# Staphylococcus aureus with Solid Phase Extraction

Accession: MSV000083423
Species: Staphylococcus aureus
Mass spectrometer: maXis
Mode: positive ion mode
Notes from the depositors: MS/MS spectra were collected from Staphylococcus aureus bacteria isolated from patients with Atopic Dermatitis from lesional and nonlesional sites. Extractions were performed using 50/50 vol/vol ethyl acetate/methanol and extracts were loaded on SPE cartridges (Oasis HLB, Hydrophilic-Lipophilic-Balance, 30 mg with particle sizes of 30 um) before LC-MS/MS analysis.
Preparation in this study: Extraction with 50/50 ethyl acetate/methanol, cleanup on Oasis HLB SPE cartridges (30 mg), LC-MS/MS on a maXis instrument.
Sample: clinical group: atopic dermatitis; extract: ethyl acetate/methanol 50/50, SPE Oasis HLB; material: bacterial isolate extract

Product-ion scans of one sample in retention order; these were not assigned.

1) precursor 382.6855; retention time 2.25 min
155.0848|11
215.1398|100
217.1190|27
231.0790|7
235.1203|18
245.1330|8
266.1302|25
272.1605|16
286.1830|9
296.1642|15
314.1804|9
314.6615|8
341.6763|8
367.1644|8

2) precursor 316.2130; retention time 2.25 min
115.0569|10
123.1182|13
136.0713|21
173.1374|16
175.1177|19
183.1199|13
196.0800|17
200.1530|14
201.1221|40
217.0780|12
242.0312|9
274.2217|12
314.1641|17
316.2111|100

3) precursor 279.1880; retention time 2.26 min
116.0728|100
117.0929|15
130.0478|23
169.1743|15
183.1502|14
185.1713|28
191.1024|16
209.1426|17
212.1379|19
230.1440|32
231.0983|14
233.1346|18
256.1512|15
263.1786|14

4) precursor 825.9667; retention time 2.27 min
217.1341|6
233.9021|7
244.8848|6
245.8967|14
257.9600|7
261.9085|6
263.8861|8
321.9326|10
469.9214|8
471.2325|7
563.9312|6
581.9360|8
693.8188|7
825.9710|100

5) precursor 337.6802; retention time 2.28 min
86.0986|25
102.0566|26
116.0688|22
129.1062|16
143.1181|97
171.1118|20
217.0741|20
223.1085|29
233.1276|47
244.1288|100
261.1587|24
262.1262|22
298.0367|18
299.2036|21

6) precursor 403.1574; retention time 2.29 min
115.0849|9
159.0992|9
181.1318|13
183.1068|9
199.0574|8
201.1255|10
249.0568|11
272.1387|7
306.1463|7
313.1979|7
321.2273|7
335.9479|7
341.2271|7
403.1590|100

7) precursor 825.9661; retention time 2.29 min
227.9205|9
245.8984|8
245.9501|9
254.9299|8
266.8807|9
315.8979|8
337.9019|14
339.2356|10
357.9146|9
469.9251|12
565.9625|12
581.9249|10
693.9476|32
825.9663|100

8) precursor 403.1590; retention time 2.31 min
156.0847|20
185.1292|19
188.0718|22
220.9380|28
221.0137|19
226.9555|24
231.0701|15
244.0161|23
244.1207|26
296.1921|21
325.9280|17
378.0436|18
383.0803|23
403.1635|100

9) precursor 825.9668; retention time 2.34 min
213.0864|8
229.9358|8
245.8939|10
263.9038|13
266.8929|9
354.1879|8
460.1838|8
467.9258|9
581.9377|17
693.9437|14
695.9380|9
712.9648|8
822.4823|10
825.9564|100

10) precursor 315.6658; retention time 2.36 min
84.0435|63
102.0594|47
110.0641|33
120.0805|44
130.0498|58
147.0765|74
188.0983|33
201.1091|41
201.1305|43
227.1191|40
229.1603|100
240.1340|62
272.1354|35
309.1945|37

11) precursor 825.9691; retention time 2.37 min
233.1470|6
245.8924|14
254.1264|6
266.8890|7
335.9102|6
337.9073|6
360.8875|11
454.2407|7
472.9420|7
577.9796|6
581.9391|12
693.9418|14
708.9035|6
825.9718|100

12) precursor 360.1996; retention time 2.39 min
106.0520|41
132.1050|29
217.1347|34
226.1597|29
229.1108|26
229.1533|100
245.1324|60
289.1054|34
294.1856|37
298.1446|49
301.1281|28
313.1050|46
321.0483|31
347.2325|31

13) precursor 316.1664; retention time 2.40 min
102.0408|17
102.0511|18
130.0438|35
166.1052|17
200.1507|24
210.0985|14
214.0913|17
229.1551|100
230.1540|17
244.1305|16
255.1064|19
272.1308|88
273.1300|19
275.1069|15

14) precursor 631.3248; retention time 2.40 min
183.1225|11
201.1293|6
229.1623|6
241.1390|11
244.1287|100
245.1380|11
246.1380|7
258.1550|7
310.1477|6
369.1873|6
520.2463|6
521.1375|6
549.2814|6
631.3269|55

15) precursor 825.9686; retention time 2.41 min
245.8935|6
247.8837|5
266.8860|7
320.9236|7
326.0328|5
350.0762|7
394.4782|5
429.2123|6
451.8760|9
471.9093|10
498.5762|8
693.9622|9
695.9727|6
825.9630|100

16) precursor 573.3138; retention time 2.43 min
148.0421|11
169.1096|20
214.1258|9
217.1281|11
233.1306|9
235.1313|9
245.1286|16
249.1306|19
331.1679|9
363.1829|10
385.2563|11
545.2336|9
556.2869|23
573.3112|100

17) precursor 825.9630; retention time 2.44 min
229.9189|10
230.8712|9
245.8961|10
247.8961|9
263.8956|12
284.8972|11
337.9026|13
370.1028|10
581.9357|13
599.9261|9
693.9431|8
694.9526|9
823.0096|11
825.9679|100

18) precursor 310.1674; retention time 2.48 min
98.0634|16
104.0361|17
104.0537|100
129.1047|16
151.0714|11
181.1013|14
217.1329|28
226.1556|14
227.0906|11
244.1641|75
245.1552|13
251.1263|13
272.0897|17
279.1138|12

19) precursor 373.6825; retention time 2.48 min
139.0862|13
167.0792|47
168.0870|26
195.0798|39
217.1318|40
226.1565|20
235.1152|10
239.0950|10
242.1472|12
244.1639|100
259.0796|17
260.0787|18
260.1659|12
261.0867|28

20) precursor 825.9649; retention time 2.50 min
245.8968|13
266.8856|9
299.9397|7
357.9014|6
360.8914|9
377.9102|14
401.0092|8
443.0713|8
451.9487|7
571.1624|7
581.9763|9
688.0070|7
693.9331|16
825.9721|100

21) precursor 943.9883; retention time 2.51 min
229.0714|100
232.0969|82
319.8957|66
320.9124|80
356.7861|75
414.6726|79
470.1569|54
501.2493|57
531.7070|54
573.6947|61
661.2004|72
675.2538|69
715.3183|80
922.0021|57

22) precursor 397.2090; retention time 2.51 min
169.0613|21
212.1011|12
213.1605|17
215.1336|31
229.1529|100
230.1574|20
239.1781|16
266.1109|25
296.1400|12
315.0546|22
333.1725|20
351.2043|18
395.4070|14
397.2118|28

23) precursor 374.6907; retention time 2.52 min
129.0990|12
167.0790|32
185.0948|13
188.0680|11
212.1462|11
217.1309|32
229.1535|11
233.0967|54
234.0949|13
243.0844|11
244.1654|100
311.1571|9
336.1031|18
356.1270|12

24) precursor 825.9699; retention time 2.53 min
227.9359|10
236.9608|9
247.8922|6
265.8916|7
314.1848|6
357.9108|8
376.0414|10
405.0257|6
422.8607|6
447.9204|8
467.9237|6
581.9611|7
693.9583|6
825.9714|100

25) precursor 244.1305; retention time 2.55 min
130.0897|13
135.0204|25
153.1108|9
203.0308|100

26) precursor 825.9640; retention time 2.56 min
245.8951|10
274.9356|8
335.8989|22
355.9036|10
358.8871|12
381.1714|9
494.0580|8
540.0064|9
569.2751|8
581.9278|22
693.9476|9
789.9485|11
822.0140|8
825.9680|100

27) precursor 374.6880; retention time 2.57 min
147.1163|11
167.0813|59
185.0903|17
186.0945|14
215.0860|25
217.1341|17
226.1539|11
233.0944|66
243.0716|11
244.1650|100
245.1256|15
245.1694|15
261.0905|15
340.1261|9

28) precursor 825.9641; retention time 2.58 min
245.8926|18
247.8903|13
265.9048|12
266.8814|12
270.9475|14
321.9264|10
337.8970|10
356.1609|12
423.1747|8
451.9004|14
574.1896|10
693.9393|10
695.9406|9
825.9640|100

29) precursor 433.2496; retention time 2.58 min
173.0933|11
177.1119|12
179.9975|14
185.1644|13
188.0848|11
189.0860|11
199.1805|11
230.1596|11
245.0813|12
263.1392|100
288.1315|12
309.1530|12
322.1088|19
334.1823|18

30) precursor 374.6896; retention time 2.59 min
104.0536|5
167.0819|50
168.0860|6
185.0942|22
215.0861|16
217.1322|13
226.1583|6
233.0956|45
243.0789|15
244.1660|100
245.1446|11
245.1703|13
261.0932|14
340.1338|11

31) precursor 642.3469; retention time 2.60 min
115.0905|21
226.1189|36
229.1636|22
266.1437|23
268.1676|22
299.0392|21
312.1480|30
355.1584|48
398.2091|24
472.2459|100
473.2297|50
525.2913|48
526.2818|30
642.3519|98

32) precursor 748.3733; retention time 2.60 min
217.1050|11
217.1307|18
226.1611|10
243.0808|7
244.1655|48
246.1767|6
261.0928|20
263.0941|9
263.1382|6
263.8695|7
391.1835|6
488.2897|10
523.1924|6
748.3719|100

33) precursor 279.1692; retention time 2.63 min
86.0952|63
120.0813|100
132.1041|24
136.0744|44
149.0247|34
166.0887|49
199.1736|37
206.0714|26
215.1420|7
261.1808|20
263.2519|35

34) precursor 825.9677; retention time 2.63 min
173.9491|8
248.9234|8
259.9556|9
283.9636|7
309.9633|10
337.9060|8
355.9112|9
399.0013|7
465.2437|7
469.9154|11
480.9478|9
592.2869|7
695.9473|10
825.9714|100

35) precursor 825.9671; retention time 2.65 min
243.9004|11
245.8935|9
252.9377|11
263.8935|14
266.8665|11
337.8926|18
359.9096|10
447.9099|11
467.9385|11
468.0222|11
469.9282|11
581.9241|19
693.9413|13
825.9697|100

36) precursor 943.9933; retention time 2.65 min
203.1022|15
234.1148|16
336.1737|12
372.2433|22
515.2101|13
523.0929|16
562.2231|14
566.0309|13
597.2601|12
626.1581|13
639.1690|18
658.2253|17
927.2365|16
943.9861|100

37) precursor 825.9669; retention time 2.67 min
229.1513|12
247.9350|11
254.9242|13
256.9675|10
263.9060|24
269.0013|11
336.8855|10
447.8992|11
469.9014|12
581.9406|15
583.9440|10
666.0045|9
693.9560|16
825.9731|100

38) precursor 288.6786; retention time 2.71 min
110.0719|100
116.0287|8
116.0700|83
117.0751|12
130.0670|11
175.8249|9
178.1338|33
195.0725|8
211.1420|10
223.1526|33
224.1596|19
251.1499|50
252.1506|8
269.1614|7

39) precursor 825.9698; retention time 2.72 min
229.1594|8
263.9047|12
338.9156|8
358.8802|11
449.9040|12
474.9091|11
523.9561|8
578.8229|8
581.9286|8
582.9238|8
660.3542|11
693.9587|14
823.4098|10
825.9625|100

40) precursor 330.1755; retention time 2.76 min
102.0541|19
143.1159|19
148.0605|32
149.0678|17
171.1127|25
172.1173|24
197.1239|11
199.1006|14
217.1367|26
225.0959|10
245.1195|100
247.1192|18
268.1646|67
319.1054|12

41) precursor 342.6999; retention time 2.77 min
98.9866|18
133.0587|42
185.1658|34
213.0885|100
213.1646|28
215.1419|59
227.1753|30
228.1354|20
229.1350|14
229.1548|32
230.1185|56
243.1327|70
245.1079|25
341.0648|14

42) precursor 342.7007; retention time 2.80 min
133.0625|16
143.1236|13
197.1199|13
211.1478|12
213.0860|63
213.1599|18
215.1436|27
227.1883|14
230.1139|77
231.1252|14
237.0777|13
243.1353|100
244.1338|37
252.1450|17

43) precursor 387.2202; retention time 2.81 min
90.9947|39
106.0485|47
197.1234|60
201.1150|47
203.1043|100
204.1026|53
217.1341|57
245.1334|47
250.1559|44
279.1545|46
316.1845|66
318.0641|40
326.7747|40
330.1145|43

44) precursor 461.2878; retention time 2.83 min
110.0730|33
116.0670|18
169.1365|18
197.1261|30
213.1582|20
229.1496|31
251.1498|66
255.1704|18
263.1399|61
285.1693|22
360.1913|52
361.1995|22
459.2616|50
461.2874|100

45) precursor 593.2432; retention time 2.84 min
110.0751|10
148.0555|8
201.0967|12
229.1662|12
233.1593|9
244.1272|14
251.1337|10
261.1302|9
263.1379|11
284.0681|8
306.1553|9
326.1912|11
540.2252|9
593.2458|100

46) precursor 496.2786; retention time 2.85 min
116.0674|20
179.0716|22
183.1322|23
183.1516|58
238.1103|38
255.0861|21
263.1430|43
266.1158|33
328.2213|26
379.1986|100
450.2685|33
452.1183|24
478.2729|39
496.2763|66

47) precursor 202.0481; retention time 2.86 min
126.0552|10
162.0188|6
178.9910|6
183.1693|12
200.0488|3
202.0497|100

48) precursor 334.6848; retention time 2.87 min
141.0988|9
167.0806|14
183.1116|9
184.1090|9
195.0782|7
201.1252|100
202.1340|7
212.1040|48
213.0882|7
213.1045|8
229.1206|43
229.1536|46
249.1562|12
309.1461|7

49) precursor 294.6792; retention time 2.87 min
116.0678|100
119.0599|16
163.0396|18
174.1022|19
183.1484|15
204.1135|23
218.0058|23
221.1196|32
235.1516|33
236.0366|18
236.9529|15
247.1544|18
263.1615|79
265.1506|14

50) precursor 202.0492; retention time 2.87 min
88.0343|15
106.0431|10
202.0479|100

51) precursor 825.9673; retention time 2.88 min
196.1243|6
245.8904|14
319.8947|6
337.8972|8
339.8856|6
451.9149|6
546.9896|8
581.8940|5
655.9449|6
689.4243|5
693.9387|15
744.2479|5
822.0105|6
825.9705|100

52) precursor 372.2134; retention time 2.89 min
129.1116|51
166.0683|55
169.1405|94
183.1480|70
187.1083|58
211.1450|100
214.1339|47
227.0606|73
230.1181|87
231.1129|47
278.1653|49
286.1724|87
302.1457|66
344.1986|58

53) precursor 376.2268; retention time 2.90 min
167.0754|9
172.0625|12
175.0698|12
212.1007|14
217.1358|11
229.1575|99
231.1555|10
244.1248|13
245.1324|22
264.1319|6
265.1584|10
278.8055|7
284.1130|7
376.2248|100

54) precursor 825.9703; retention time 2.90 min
225.9386|8
265.8931|9
279.0706|12
317.8922|8
357.9042|9
358.8624|8
447.9379|10
451.9091|10
533.2988|10
581.9357|13
693.9583|11
745.3192|10
822.3903|11
825.9657|100

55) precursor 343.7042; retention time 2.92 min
116.0699|7
120.0798|4
135.0778|4
169.1054|6
183.1596|4
186.1333|3
197.0685|4
197.1004|12
207.1117|3
214.1272|14
229.1546|100
230.1317|8
246.0956|5
311.2031|4

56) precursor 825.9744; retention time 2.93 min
87.0969|11
245.1364|11
245.8916|17
326.2220|11
356.9012|12
363.6755|13
451.2101|12
469.9268|15
484.1794|11
581.9366|19
673.9221|11
730.3693|12
823.4280|10
825.9694|100

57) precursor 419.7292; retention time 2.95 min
155.0834|4
211.1390|6
213.0860|11
217.1368|12
230.1128|100
231.1221|13
240.1759|7
245.1278|8
286.1967|6
337.2269|12
365.2173|4
366.2253|8
399.1992|7
400.2206|5

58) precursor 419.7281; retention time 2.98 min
155.0872|5
183.1479|13
213.0856|8
217.1340|10
230.1142|100
231.1159|14
240.1701|4
245.1291|10
252.1326|6
253.1351|3
337.2263|13
365.2161|13
366.2261|8
399.1938|6

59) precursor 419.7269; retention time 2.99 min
111.0719|3
120.0812|3
133.0617|4
183.1533|5
213.0854|7
217.1306|10
230.1151|100
231.1171|6
240.1736|6
245.1315|14
252.1391|6
337.2263|9
338.2353|3
365.2168|14

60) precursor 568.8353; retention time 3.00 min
166.0553|7
197.1295|15
228.1208|10
229.1711|9
230.1128|100
231.1227|17
319.1220|7
329.1875|10
339.2010|16
468.2510|20
469.2510|7
539.2607|7
567.2792|8
567.3344|7
